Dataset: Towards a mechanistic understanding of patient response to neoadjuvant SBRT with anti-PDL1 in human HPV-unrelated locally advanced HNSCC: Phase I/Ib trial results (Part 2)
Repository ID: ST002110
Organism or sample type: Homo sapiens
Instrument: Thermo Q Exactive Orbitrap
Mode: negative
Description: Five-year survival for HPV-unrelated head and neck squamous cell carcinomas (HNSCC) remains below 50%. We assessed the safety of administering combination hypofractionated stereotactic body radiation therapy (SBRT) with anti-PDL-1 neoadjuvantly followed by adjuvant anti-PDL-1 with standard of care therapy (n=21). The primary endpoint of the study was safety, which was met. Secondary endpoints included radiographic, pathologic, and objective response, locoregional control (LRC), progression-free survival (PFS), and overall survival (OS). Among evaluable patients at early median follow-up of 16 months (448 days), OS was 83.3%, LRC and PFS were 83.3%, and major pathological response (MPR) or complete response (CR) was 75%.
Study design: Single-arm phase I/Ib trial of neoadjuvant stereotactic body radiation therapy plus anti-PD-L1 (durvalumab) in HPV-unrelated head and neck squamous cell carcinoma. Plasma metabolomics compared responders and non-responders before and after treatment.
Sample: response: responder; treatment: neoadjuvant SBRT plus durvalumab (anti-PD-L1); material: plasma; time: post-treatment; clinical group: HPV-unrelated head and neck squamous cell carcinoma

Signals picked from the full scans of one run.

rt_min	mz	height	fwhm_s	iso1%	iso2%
3.41	175.044	9.9e4	38	-	-
3.41	241.084	9.8e4	45	-	-
3.41	199.062	8.9e4	36	-	-
3.41	185.065	8.4e4	35	-	-
3.41	203.057	7.4e4	29	-	-
3.41	134.054	7.3e4	52	-	-
3.41	149.034	6.9e4	20	-	-
3.41	241.048	6.9e4	38	-	-
3.41	158.071	6.8e4	55	-	-
3.41	233.058	6.8e4	9	-	-
3.41	219.042	6.7e4	44	-	-
3.41	262.084	6.4e4	35	-	-
3.41	222.042	6.4e4	42	-	-
3.41	197.021	6.3e4	39	-	-
3.41	251.105	6.3e4	35	-	-
3.41	217.047	5.5e4	41	-	-
3.41	169.034	5.2e4	45	-	-
3.41	830.591	5.1e4	24	-	-
3.41	230.068	5.0e4	45	-	-
3.41	72.992	5.0e4	21	-	-
3.41	149.082	4.9e4	37	-	-
3.41	186.053	4.8e4	7	-	-
3.41	151.061	4.7e4	29	-	-
3.41	135.055	4.4e4	56	-	-
3.41	268.059	4.3e4	35	-	-
3.41	92.013	4.3e4	15	-	-
3.41	191.020	4.1e4	27	-	-
3.41	255.100	3.7e4	5	-	-
3.41	251.080	3.7e4	4	-	-
3.41	193.051	3.5e4	5	-	-
3.42	260.069	4.6e4	37	-	-
3.44	128.024	1.6e5	43	-	-
3.44	156.056	1.4e5	54	-	-
3.44	145.027	1.4e5	45	-	-
3.44	196.026	1.3e5	47	-	-
3.44	133.027	1.2e5	51	-	-
3.44	235.073	1.2e5	44	-	-
3.44	214.036	1.2e5	49	-	-
3.44	181.026	1.1e5	47	-	-
3.44	206.046	1.1e5	24	-	-
3.44	197.046	1.0e5	44	-	-
3.44	237.053	1.0e5	45	-	-
3.44	154.040	1.0e5	29	-	-
3.44	156.019	1.0e5	14	-	-
3.44	156.043	1.0e5	30	-	-
3.44	174.030	8.9e4	47	-	-
3.44	168.043	8.5e4	43	-	-
3.44	140.012	6.6e4	31	-	-
3.44	133.003	5.7e4	47	-	-
3.44	199.025	5.6e4	43	-	-
3.44	261.064	5.5e4	34	-	-
3.44	147.019	5.4e4	2	-	-
3.44	185.010	4.9e4	46	-	-
3.44	157.027	4.8e4	7	-	-
3.44	117.032	4.5e4	1	-	-
3.44	236.057	4.5e4	3	-	-
3.44	211.049	4.3e4	14	-	-
3.44	182.034	4.3e4	22	-	-
3.44	139.014	4.1e4	19	-	-
3.44	179.023	4.1e4	4	-	-
3.44	186.005	4.0e4	2	-	-
3.44	238.073	3.7e4	7	-	-
3.44	176.033	3.5e4	6	-	-
3.44	160.910	3.3e4	2	-	-
3.44	289.096	3.2e4	3	-	-
3.44	92.032	3.1e4	2	-	-
3.45	192.031	1.0e5	47	-	-
3.45	162.017	5.5e4	44	-	-
3.45	237.064	4.4e4	5	-	-
3.45	193.039	4.4e4	4	-	-
3.45	249.064	4.3e4	28	-	-
3.45	194.021	4.1e4	3	-	-
3.45	278.079	3.7e4	15	-	-
3.45	214.109	3.5e4	5	-	-
3.45	197.070	3.4e4	20	-	-
3.46	225.052	1.8e5	47	-	-
3.46	239.068	1.4e5	46	-	-
3.46	252.064	1.3e5	46	-	-
3.46	234.053	9.7e4	45	-	-
3.46	208.037	8.7e4	45	-	-
3.46	264.064	7.4e4	43	-	-
3.46	250.048	7.0e4	25	-	-
3.46	179.035	6.9e4	25	-	-
3.46	173.009	6.9e4	44	-	-
3.46	251.068	6.7e4	35	-	-
3.46	263.080	6.1e4	44	-	-
3.46	224.032	5.4e4	45	-	-
3.46	181.039	5.4e4	24	-	-
3.46	226.036	5.1e4	19	-	-
3.46	249.053	5.0e4	24	-	-
3.46	188.033	4.8e4	19	-	-
3.46	195.054	4.7e4	39	-	-
3.46	232.037	4.6e4	29	-	-
3.46	254.043	3.9e4	7	-	-
3.46	199.044	3.5e4	5	-	-
3.46	265.059	3.4e4	2	-	-
3.46	253.048	3.3e4	6	-	-
3.46	236.032	3.0e4	4	-	-
3.48	154.027	1.9e5	1	-	-
3.48	124.998	6.2e4	35	-	-
3.48	211.062	4.3e4	31	-	-
3.48	164.028	4.0e4	22	-	-
3.48	265.095	3.9e4	3	-	-
3.48	268.095	3.5e4	7	-	-
3.48	168.019	3.1e4	6	-	-
3.48	196.050	8.2e4	45	-	-
3.48	162.049	7.7e4	46	-	-
3.48	208.026	5.7e4	45	-	-
3.48	235.037	3.9e4	12	-	-
3.49	215.068	1.4e5	53	-	-
3.49	215.032	1.4e5	47	-	-
3.49	210.041	1.3e5	44	-	-
3.49	161.033	8.0e4	38	-	-
3.49	194.034	6.5e4	44	-	-
3.49	132.043	6.4e4	25	-	-
3.49	215.104	4.8e4	21	-	-
3.49	279.075	4.5e4	30	-	-
3.49	96.031	3.9e4	20	-	-
3.49	117.032	3.7e4	7	-	-
3.49	94.028	3.7e4	12	-	-
3.49	189.065	3.5e4	6	-	-
3.50	216.052	1.1e5	44	-	-
3.50	189.060	5.3e4	45	-	-
3.50	216.853	5.0e4	21	-	-
3.50	199.080	3.6e4	10	-	-
3.50	164.009	3.3e4	3	-	-
3.50	154.027	1.8e5	4	-	-
3.50	201.052	1.4e5	47	-	-
3.50	171.054	1.2e5	46	-	-
3.50	224.057	8.5e4	41	-	-
3.50	134.022	7.6e4	46	-	-
3.50	180.040	7.3e4	36	-	-
3.50	117.008	5.9e4	41	-	-
3.50	206.031	5.5e4	35	-	-
3.50	192.015	5.2e4	44	-	-
3.50	256.059	4.3e4	17	-	-
3.50	124.027	4.3e4	6	-	-
3.50	214.056	3.7e4	14	-	-
3.50	214.048	3.7e4	6	-	-
3.50	188.045	3.5e4	8	-	-
3.50	176.033	3.1e4	4	-	-
3.51	212.068	7.7e4	45	-	-
3.51	160.910	3.5e4	5	-	-
3.53	583.256	1.1e5	3	-	-
3.53	209.046	2.9e4	2	-	-
3.53	278.079	3.9e4	13	-	-
3.54	253.809	4.7e4	17	-	-
3.54	126.008	4.6e4	9	-	-
3.54	203.044	4.1e4	9	-	-
3.54	94.028	3.8e4	4	-	-
3.55	133.059	7.5e4	55	-	-
3.55	122.022	5.9e4	41	-	-
3.55	174.066	4.2e4	19	-	-
3.55	125.009	3.9e4	7	-	-
3.55	116.011	3.7e4	7	-	-
3.55	196.038	3.6e4	19	-	-
3.55	175.036	3.6e4	11	-	-
3.57	150.017	6.8e4	51	-	-
3.57	189.052	6.7e4	49	-	-
3.57	137.009	5.9e4	39	-	-
3.57	152.009	4.8e4	50	-	-
3.57	104.000	4.4e4	7	-	-
3.57	127.015	4.3e4	18	-	-
3.57	137.993	4.1e4	8	-	-
3.57	92.032	3.9e4	1	-	-
3.57	136.998	3.5e4	10	-	-
3.57	110.023	3.2e4	4	-	-
3.57	112.998	5.8e4	33	-	-
3.57	187.045	5.3e4	49	-	-
3.57	149.082	4.5e4	13	-	-
3.57	276.100	4.3e4	24	-	-
3.57	178.061	3.7e4	14	-	-
3.57	181.035	3.3e4	2	-	-
3.58	154.027	1.8e5	5	-	-
3.58	156.038	8.3e4	39	-	-
3.58	179.023	4.5e4	2	-	-
3.58	84.020	4.4e4	4	-	-
3.58	195.030	4.4e4	10	-	-
3.58	157.027	4.1e4	5	-	-
3.58	127.015	3.9e4	13	-	-
3.58	193.039	3.3e4	2	-	-
3.59	266.116	7.7e4	33	-	-
3.59	210.065	6.2e4	46	-	-
3.59	172.014	2.8e4	2	-	-
3.59	146.071	1.8e5	36	-	-
3.59	210.078	1.7e5	53	-	-
3.59	115.014	1.4e5	25	-	-
3.59	188.093	1.3e5	35	-	-
3.59	187.073	1.3e5	35	-	-
3.59	227.104	1.1e5	31	-	-
3.59	84.008	1.0e5	35	-	-
3.59	264.100	8.4e4	25	-	-
3.59	136.890	7.0e4	8	-	-
3.59	804.574	5.7e4	20	-	-
3.59	203.068	5.5e4	17	-	-
3.59	278.116	5.5e4	25	-	-
3.59	803.563	5.1e4	10	-	-
3.59	204.088	5.1e4	35	-	-
3.59	148.070	4.8e4	41	-	-
3.59	141.029	4.5e4	16	-	-
3.59	268.095	4.2e4	7	-	-
3.59	255.100	4.1e4	9	-	-
3.59	241.120	3.5e4	3	-	-
3.59	188.045	2.9e4	3	-	-
3.60	161.082	1.5e5	36	-	-
3.60	185.082	1.1e5	36	-	-
3.60	195.067	5.6e4	47	-	-
3.60	131.022	4.2e4	7	-	-
3.60	279.075	4.0e4	10	-	-
3.60	108.032	3.5e4	2	-	-
3.60	129.045	3.5e4	9	-	-
3.60	170.071	2.9e4	6	-	-
3.61	243.063	6.9e4	47	-	-
3.61	214.048	3.6e4	3	-	-
3.61	215.057	3.2e4	2	-	-
3.61	160.033	9.0e4	52	-	-
3.61	222.078	6.1e4	46	-	-
3.61	198.053	6.1e4	45	-	-
3.61	143.018	4.7e4	9	-	-
3.61	249.053	4.6e4	9	-	-
3.61	157.026	4.4e4	3	-	-
3.61	195.054	3.6e4	3	-	-
3.61	293.127	3.5e4	7	-	-
3.61	200.045	3.5e4	6	-	-
3.61	136.033	3.4e4	8	-	-
3.62	160.038	1.7e5	50	-	-
3.62	231.063	6.5e4	45	-	-
3.62	226.036	4.2e4	10	-	-
3.62	178.049	3.6e4	3	-	-
3.62	254.043	3.6e4	5	-	-
3.62	94.028	3.4e4	5	-	-
3.63	146.054	1.9e5	54	-	-
3.63	104.011	1.5e5	39	-	-
3.63	109.998	1.3e5	43	-	-
3.63	106.016	1.2e5	41	-	-
3.63	188.020	1.2e5	46	-	-
3.63	120.043	1.1e5	47	-	-
3.63	165.004	1.1e5	41	-	-
3.63	105.019	1.0e5	39	-	-
3.63	139.025	9.1e4	39	-	-
3.63	173.065	8.0e4	45	-	-
3.63	254.079	7.7e4	47	-	-
3.63	189.028	7.0e4	30	-	-
3.63	111.038	6.7e4	30	-	-
3.63	179.020	6.6e4	29	-	-
3.63	165.077	5.9e4	31	-	-
3.63	178.036	5.9e4	14	-	-
3.63	119.007	5.7e4	42	-	-
3.63	149.022	5.5e4	37	-	-
3.63	253.084	5.4e4	35	-	-
3.63	220.062	5.3e4	35	-	-
3.63	175.049	5.3e4	18	-	-
3.63	109.027	5.2e4	33	-	-
3.63	255.063	4.7e4	15	-	-
3.63	122.054	4.4e4	50	-	-
3.63	100.022	4.3e4	12	-	-
3.63	116.011	4.2e4	6	-	-
3.63	150.049	4.1e4	20	-	-
3.63	265.095	3.8e4	6	-	-
3.63	186.030	3.7e4	4	-	-
3.63	213.041	3.7e4	8	-	-
3.63	124.027	3.6e4	4	-	-
3.63	228.100	3.5e4	8	-	-
3.63	125.009	3.4e4	2	-	-
3.63	253.048	3.4e4	4	-	-
3.63	200.093	1.6e5	36	-	-
3.63	135.066	1.5e5	36	-	-
3.63	226.084	9.8e4	36	-	-
3.63	201.089	9.3e4	30	-	-
3.63	162.066	8.9e4	35	-	-
3.63	162.077	8.2e4	46	-	-
3.63	389.309	5.3e4	7	-	-
3.63	214.092	3.5e4	4	-	-
3.66	221.057	1.8e5	46	-	-
3.66	187.049	1.1e5	46	-	-
3.66	226.048	5.4e4	50	-	-
3.66	182.034	4.4e4	10	-	-
3.66	184.038	3.9e4	5	-	-
3.66	247.073	3.8e4	2	-	-
3.66	193.051	3.3e4	6	-	-
3.66	197.070	3.3e4	2	-	-
3.66	211.049	3.2e4	6	-	-
3.66	168.019	3.2e4	1	-	-
3.66	154.027	1.7e5	2	-	-
3.66	157.038	7.3e4	46	-	-
3.66	66.016	6.3e4	45	-	-
3.66	198.065	4.6e4	47	-	-
3.66	117.032	3.5e4	5	-	-
3.66	235.037	3.1e4	5	-	-
3.66	170.058	2.7e4	1	-	-
3.67	92.032	2.8e4	6	-	-
3.68	158.054	1.4e5	50	-	-
3.68	164.033	8.8e4	36	-	-
3.68	106.027	8.2e4	22	-	-
3.68	224.094	7.4e4	28	-	-
3.68	72.992	5.3e4	17	-	-
3.68	173.029	4.8e4	50	-	-
3.68	174.066	4.5e4	3	-	-
3.68	125.009	3.8e4	4	-	-
3.68	265.059	3.5e4	5	-	-
3.68	251.080	3.4e4	2	-	-
3.68	191.093	3.3e4	10	-	-
3.68	186.053	3.3e4	5	-	-
3.68	242.079	3.3e4	4	-	-
3.68	194.021	3.1e4	3	-	-
3.68	92.013	3.0e4	5	-	-
3.68	173.082	1.7e5	36	-	-
3.68	204.052	1.4e5	45	-	-
3.68	238.084	1.3e5	45	-	-
3.68	212.093	1.2e5	36	-	-
3.68	248.069	8.8e4	47	-	-
3.68	146.018	8.4e4	46	-	-
3.68	216.088	7.8e4	17	-	-
3.68	277.095	5.4e4	35	-	-
3.68	249.089	5.2e4	44	-	-
3.68	187.081	4.8e4	53	-	-
3.69	136.998	4.1e4	4	-	-
3.69	214.056	3.2e4	2	-	-
3.69	212.076	3.1e4	2	-	-
3.69	188.045	3.0e4	5	-	-
3.69	150.041	3.0e4	4	-	-
3.69	175.037	3.0e4	2	-	-
3.69	108.032	3.0e4	3	-	-
3.70	179.023	5.0e4	5	-	-
3.70	174.005	4.9e4	38	-	-
3.70	198.061	4.8e4	45	-	-
3.70	157.027	4.6e4	6	-	-
3.70	143.024	3.9e4	11	-	-
3.70	143.048	3.7e4	5	-	-
3.70	212.081	3.4e4	5	-	-
3.70	209.046	3.4e4	3	-	-
3.70	126.008	2.9e4	3	-	-
3.70	199.080	2.9e4	3	-	-
3.70	114.008	1.4e5	3	-	-
3.70	174.017	4.8e4	45	-	-
3.71	84.020	2.6e4	3	-	-
3.72	151.061	4.2e4	4	-	-
3.72	154.027	1.3e5	1	-	-
3.72	329.270	1.0e5	4	-	-
3.75	379.252	1.0e5	3	24	-
3.76	554.302	1.2e5	2	-	-
3.76	792.532	5.0e4	3	48	-
3.76	509.362	4.3e4	3	-	-
3.76	556.299	3.8e4	2	-	-
3.76	816.531	3.2e4	2	-	-
3.76	636.261	2.7e4	2	-	-
3.76	820.563	2.2e4	2	-	-
3.76	309.280	1.7e5	5	23	-
3.76	519.390	1.3e5	3	37	-
3.76	351.203	8.3e4	2	-	-
3.76	130.956	3.4e4	3	-	-
3.76	365.265	3.3e4	3	-	-
3.76	351.252	2.8e4	2	-	-
3.76	480.310	2.0e4	2	-	-
3.76	453.270	1.9e4	2	-	-
3.76	533.406	1.3e4	2	-	-
3.77	173.081	1.8e5	4	-	-
3.77	102.955	1.8e5	2	-	-
3.77	854.592	1.5e5	3	50	-
3.77	154.946	1.5e5	4	-	-
3.77	88.003	1.3e5	3	-	-
3.77	134.046	1.3e5	2	-	-
3.77	775.952	1.2e5	2	89	-
3.77	885.550	9.1e4	2	46	-
3.77	588.331	8.8e4	3	32	-
3.77	857.675	8.4e4	3	45	26
3.77	389.309	6.9e4	2	-	-
3.77	632.318	6.8e4	2	-	-
3.77	852.576	6.7e4	3	59	-
3.77	92.927	6.5e4	2	-	-
3.77	275.054	6.3e4	3	-	-
3.77	232.924	6.1e4	2	-	-
3.77	104.953	5.9e4	2	-	-
3.77	775.597	4.9e4	3	52	-
3.77	829.643	4.5e4	3	43	-
3.77	218.963	4.1e4	2	-	-
3.77	94.924	3.9e4	2	-	-
3.77	478.294	3.9e4	2	-	-
3.77	452.278	3.9e4	2	-	-
3.77	773.582	3.8e4	2	-	-
3.77	878.592	3.7e4	3	60	-
3.77	184.915	3.7e4	2	-	-
3.77	173.956	3.7e4	4	-	-
3.77	861.550	3.5e4	3	46	-
3.77	803.626	3.5e4	2	-	-
3.77	750.544	3.4e4	4	-	-
3.77	102.018	3.3e4	2	-	-
3.77	757.915	2.9e4	2	-	-
3.77	174.886	2.8e4	4	-	-
3.77	215.092	2.7e4	6	-	-
3.77	387.115	2.7e4	2	-	-
3.77	778.560	2.3e4	2	-	-
3.77	868.607	2.2e4	2	-	-
3.77	831.655	2.0e4	2	-	-
3.77	835.534	2.0e4	2	-	-
3.78	288.778	2.0e5	2	-	-
3.78	210.930	1.9e5	1	-	-
3.78	578.346	1.9e5	2	28	-
3.78	160.934	1.6e5	1	-	-
3.78	538.315	1.5e5	3	24	-
